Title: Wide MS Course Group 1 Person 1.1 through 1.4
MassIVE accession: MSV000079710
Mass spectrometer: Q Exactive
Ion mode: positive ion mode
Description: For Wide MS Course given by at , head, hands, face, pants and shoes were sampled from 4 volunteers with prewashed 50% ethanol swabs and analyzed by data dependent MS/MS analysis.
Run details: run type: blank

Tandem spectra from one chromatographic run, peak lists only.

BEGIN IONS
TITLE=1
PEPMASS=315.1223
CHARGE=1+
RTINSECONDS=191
105.035 20
149.060 100
150.063 13
END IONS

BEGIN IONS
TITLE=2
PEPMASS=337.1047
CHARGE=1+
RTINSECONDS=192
84.082 2
123.119 3
149.073 13
296.155 4
337.104 100
END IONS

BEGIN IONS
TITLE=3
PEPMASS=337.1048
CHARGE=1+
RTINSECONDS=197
86.098 2
149.073 10
296.154 3
312.199 2
314.731 3
337.104 100
END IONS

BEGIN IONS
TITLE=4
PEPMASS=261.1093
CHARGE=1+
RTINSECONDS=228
84.961 6
90.978 24
122.894 5
149.024 18
185.099 6
195.910 5
214.216 45
237.913 7
257.778 6
261.113 100
END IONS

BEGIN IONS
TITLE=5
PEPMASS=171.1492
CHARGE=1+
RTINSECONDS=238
83.087 19
88.954 20
89.073 85
97.103 9
107.952 6
111.046 9
122.020 14
125.963 9
130.968 11
132.005 4
148.979 38
149.943 8
150.016 27
171.152 100
END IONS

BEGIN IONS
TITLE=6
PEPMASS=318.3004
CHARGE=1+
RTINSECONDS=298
85.103 5
88.077 8
89.061 8
95.086 4
122.083 4
207.061 4
250.974 4
259.173 4
270.279 37
273.187 7
277.181 3
277.791 3
300.294 5
318.299 100
END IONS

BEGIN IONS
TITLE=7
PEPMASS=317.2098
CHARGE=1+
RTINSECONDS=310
95.087 3
121.103 3
123.119 3
133.103 3
149.098 3
150.064 3
175.113 3
253.198 3
271.177 3
271.210 15
273.187 3
299.206 10
301.187 3
317.210 100
END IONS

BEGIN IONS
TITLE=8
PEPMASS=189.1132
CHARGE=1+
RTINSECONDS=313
107.061 81
108.065 4
133.102 4
145.103 2
148.087 76
149.023 23
167.978 4
189.116 100
END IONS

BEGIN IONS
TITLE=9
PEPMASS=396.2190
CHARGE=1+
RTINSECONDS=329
89.061 6
121.067 9
189.006 7
309.152 7
327.161 7
333.150 9
335.167 34
336.169 12
337.182 100
338.185 31
353.177 8
355.193 84
356.196 22
373.196 7
END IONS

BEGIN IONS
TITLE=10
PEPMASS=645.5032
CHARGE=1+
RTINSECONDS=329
89.060 4
90.977 6
299.195 13
300.198 3
343.221 9
344.225 10
345.172 3
345.202 12
345.237 100
346.241 22
END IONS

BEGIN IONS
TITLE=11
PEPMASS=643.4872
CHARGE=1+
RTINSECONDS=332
89.060 8
90.978 4
133.088 7
299.201 7
321.245 5
343.222 100
344.225 30
345.237 22
END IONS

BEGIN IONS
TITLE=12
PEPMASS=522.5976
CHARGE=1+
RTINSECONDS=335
219.066 3
255.135 5
270.132 1
270.164 17
270.320 3
271.168 2
298.351 2
381.328 4
382.339 1
495.839 1
522.597 100
END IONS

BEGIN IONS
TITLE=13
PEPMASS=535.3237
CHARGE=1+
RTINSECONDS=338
92.943 1
97.102 1
149.157 1
159.067 1
163.067 1
215.012 2
299.065 2
409.189 2
482.333 1
535.323 100
END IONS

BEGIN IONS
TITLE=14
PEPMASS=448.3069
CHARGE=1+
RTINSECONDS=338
145.065 31
146.068 5
201.127 100
202.131 17
257.189 15
273.148 20
283.133 8
301.143 23
302.148 5
319.154 60
320.158 13
329.211 11
375.216 59
376.220 19
END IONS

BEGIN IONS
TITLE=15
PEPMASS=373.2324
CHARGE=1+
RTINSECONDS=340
90.977 61
327.227 100
328.230 26
329.243 6
373.232 22
END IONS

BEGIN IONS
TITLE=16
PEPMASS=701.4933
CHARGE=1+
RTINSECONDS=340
90.977 54
327.227 95
328.230 23
351.249 4
373.232 100
374.236 24
END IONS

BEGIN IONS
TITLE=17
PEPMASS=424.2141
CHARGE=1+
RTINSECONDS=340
189.008 4
243.072 3
333.150 8
335.167 36
336.177 10
337.144 4
337.182 100
338.185 27
339.191 5
353.184 7
355.130 4
355.193 96
356.196 24
378.215 4
END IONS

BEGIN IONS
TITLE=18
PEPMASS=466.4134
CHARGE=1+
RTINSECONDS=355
85.077 19
85.102 10
89.061 100
95.087 6
110.072 5
112.088 5
133.088 56
223.251 5
239.153 30
449.390 10
450.395 5
END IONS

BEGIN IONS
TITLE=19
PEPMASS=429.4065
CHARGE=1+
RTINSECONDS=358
83.087 12
85.077 7
95.086 12
97.102 20
149.134 7
160.951 23
303.308 8
321.318 8
338.341 100
339.351 34
END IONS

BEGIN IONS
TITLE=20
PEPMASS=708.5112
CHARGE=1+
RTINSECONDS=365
327.077 10
383.140 26
384.144 7
439.203 53
440.207 20
495.265 100
496.269 40
497.271 6
551.328 47
552.331 24
607.391 44
608.394 24
663.453 37
664.456 24
END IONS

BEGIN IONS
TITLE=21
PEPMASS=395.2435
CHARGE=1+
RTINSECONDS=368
81.071 6
85.077 6
95.087 6
110.073 8
269.195 5
303.233 10
324.708 5
329.378 5
331.183 7
349.198 9
349.234 39
350.245 8
379.270 6
395.242 100
END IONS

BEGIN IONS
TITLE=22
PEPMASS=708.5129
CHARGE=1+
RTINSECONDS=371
327.082 6
383.142 49
384.148 6
439.203 65
440.215 19
495.265 100
496.269 41
497.279 8
551.329 56
552.342 25
607.394 47
608.393 36
663.462 27
664.468 26
END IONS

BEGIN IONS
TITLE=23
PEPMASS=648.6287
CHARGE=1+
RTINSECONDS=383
81.071 4
83.087 12
85.078 4
95.087 9
197.956 4
262.253 23
263.239 6
280.263 100
281.266 28
298.279 20
299.280 5
368.395 14
630.628 14
634.941 4
END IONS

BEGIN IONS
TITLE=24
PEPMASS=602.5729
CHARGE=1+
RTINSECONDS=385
110.072 3
255.236 6
283.263 100
284.267 25
311.294 96
312.298 30
END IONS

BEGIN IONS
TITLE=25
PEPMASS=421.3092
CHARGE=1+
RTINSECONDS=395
85.077 1
189.008 1
309.185 6
310.192 1
357.216 2
358.214 1
359.219 1
365.247 19
366.251 5
375.223 1
421.310 100
END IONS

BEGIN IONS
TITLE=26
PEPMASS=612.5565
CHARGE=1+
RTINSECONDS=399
81.071 30
85.102 15
95.087 30
97.103 22
109.103 22
121.102 10
135.119 8
313.274 100
314.281 22
339.295 60
340.296 11
577.516 45
578.536 8
579.547 22
END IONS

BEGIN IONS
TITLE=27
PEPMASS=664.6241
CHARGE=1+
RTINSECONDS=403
81.071 9
83.087 5
93.071 4
95.087 12
109.066 4
109.102 5
262.253 36
263.241 24
280.263 100
281.268 24
298.279 13
426.403 10
496.277 5
646.626 13
END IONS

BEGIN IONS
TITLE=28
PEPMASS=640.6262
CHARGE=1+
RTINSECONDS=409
85.102 7
95.087 14
109.103 8
236.240 8
254.251 16
264.273 22
282.279 44
300.294 20
318.305 16
340.361 8
604.614 8
622.613 100
623.618 47
640.633 18
END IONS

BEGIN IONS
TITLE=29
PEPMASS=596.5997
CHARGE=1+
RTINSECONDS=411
81.071 22
83.087 6
85.103 6
86.067 5
95.087 4
97.102 8
266.285 7
284.294 33
294.320 11
312.331 29
313.335 9
538.763 6
578.587 100
579.593 47
END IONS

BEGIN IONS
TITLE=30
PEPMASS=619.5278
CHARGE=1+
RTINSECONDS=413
81.071 7
85.077 6
89.061 7
110.073 7
112.039 6
547.289 8
619.527 100
END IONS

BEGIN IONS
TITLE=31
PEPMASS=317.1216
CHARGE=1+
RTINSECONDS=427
80.949 12
82.946 3
90.978 3
98.073 3
110.073 3
113.061 2
124.088 3
214.033 2
237.925 2
253.865 2
271.876 3
317.120 100
END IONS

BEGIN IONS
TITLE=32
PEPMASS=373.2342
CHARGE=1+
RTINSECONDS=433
81.096 5
83.087 4
90.977 81
102.046 5
110.073 5
112.088 6
124.091 4
158.893 5
327.227 100
328.235 26
373.240 29
END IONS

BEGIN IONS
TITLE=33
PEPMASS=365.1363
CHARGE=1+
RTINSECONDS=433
112.088 4
184.892 5
303.236 6
318.996 4
349.971 5
365.135 100
END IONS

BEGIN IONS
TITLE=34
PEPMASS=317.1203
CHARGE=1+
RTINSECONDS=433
80.949 14
82.946 4
90.978 6
111.093 3
112.088 2
136.088 3
176.945 2
242.901 2
271.876 3
317.120 100
END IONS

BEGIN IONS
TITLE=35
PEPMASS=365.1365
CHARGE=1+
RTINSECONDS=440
90.978 6
103.924 4
110.073 6
124.089 5
144.161 4
163.000 7
184.890 5
264.304 5
365.136 100
END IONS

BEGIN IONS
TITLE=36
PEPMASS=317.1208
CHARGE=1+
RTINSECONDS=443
80.949 26
82.946 9
90.973 2
90.978 11
97.077 3
105.904 3
107.050 3
110.072 4
131.096 2
150.066 3
150.104 3
202.234 2
271.877 3
317.120 100
END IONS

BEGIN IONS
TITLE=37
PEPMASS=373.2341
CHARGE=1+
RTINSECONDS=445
90.977 68
112.088 4
142.190 3
172.063 3
327.227 100
328.231 23
END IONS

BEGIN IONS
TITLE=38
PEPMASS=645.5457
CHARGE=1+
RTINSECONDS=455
90.978 3
182.841 3
241.120 3
283.267 14
299.111 3
311.267 3
311.300 14
327.230 4
370.215 4
373.238 11
408.181 3
411.165 3
577.480 4
645.542 100
END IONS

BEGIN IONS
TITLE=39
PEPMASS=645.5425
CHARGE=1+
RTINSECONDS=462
90.978 5
255.235 4
283.263 67
284.269 4
311.294 57
312.305 4
327.232 15
331.173 3
373.238 11
374.241 4
384.805 3
557.854 3
599.856 3
645.542 100
END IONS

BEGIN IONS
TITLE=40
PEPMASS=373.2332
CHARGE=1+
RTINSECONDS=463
80.949 5
90.977 87
158.966 3
327.227 100
328.236 26
373.238 18
END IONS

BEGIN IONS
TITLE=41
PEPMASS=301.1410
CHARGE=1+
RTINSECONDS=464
80.949 9
90.978 20
97.077 6
107.968 7
109.077 6
110.073 9
112.088 6
166.195 5
240.232 54
241.239 7
301.141 100
END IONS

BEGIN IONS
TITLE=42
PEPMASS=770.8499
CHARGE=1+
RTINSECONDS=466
90.978 34
158.964 45
226.951 100
227.955 5
294.939 5
362.926 20
430.914 10
END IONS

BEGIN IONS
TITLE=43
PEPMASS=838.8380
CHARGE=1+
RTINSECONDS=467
90.978 33
158.964 41
226.951 100
227.958 4
294.944 6
362.926 25
430.913 20
498.911 4
END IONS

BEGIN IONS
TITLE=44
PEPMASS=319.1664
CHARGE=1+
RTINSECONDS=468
90.978 3
107.062 1
149.071 3
184.889 31
213.116 1
252.876 4
274.854 4
278.144 2
319.166 100
END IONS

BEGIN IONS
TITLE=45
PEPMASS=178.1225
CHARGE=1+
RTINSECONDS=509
91.056 15
98.985 8
119.049 51
120.054 5
131.976 7
132.971 8
133.067 6
147.044 20
154.943 5
155.974 14
161.060 13
172.952 20
174.988 6
178.125 100
END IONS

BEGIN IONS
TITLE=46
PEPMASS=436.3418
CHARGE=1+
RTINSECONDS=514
149.023 100
150.028 11
167.024 3
167.036 18
309.925 3
END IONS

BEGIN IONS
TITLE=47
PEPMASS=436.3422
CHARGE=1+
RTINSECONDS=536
149.025 100
150.028 12
167.036 18
272.204 3
314.796 3
321.334 3
349.160 3
END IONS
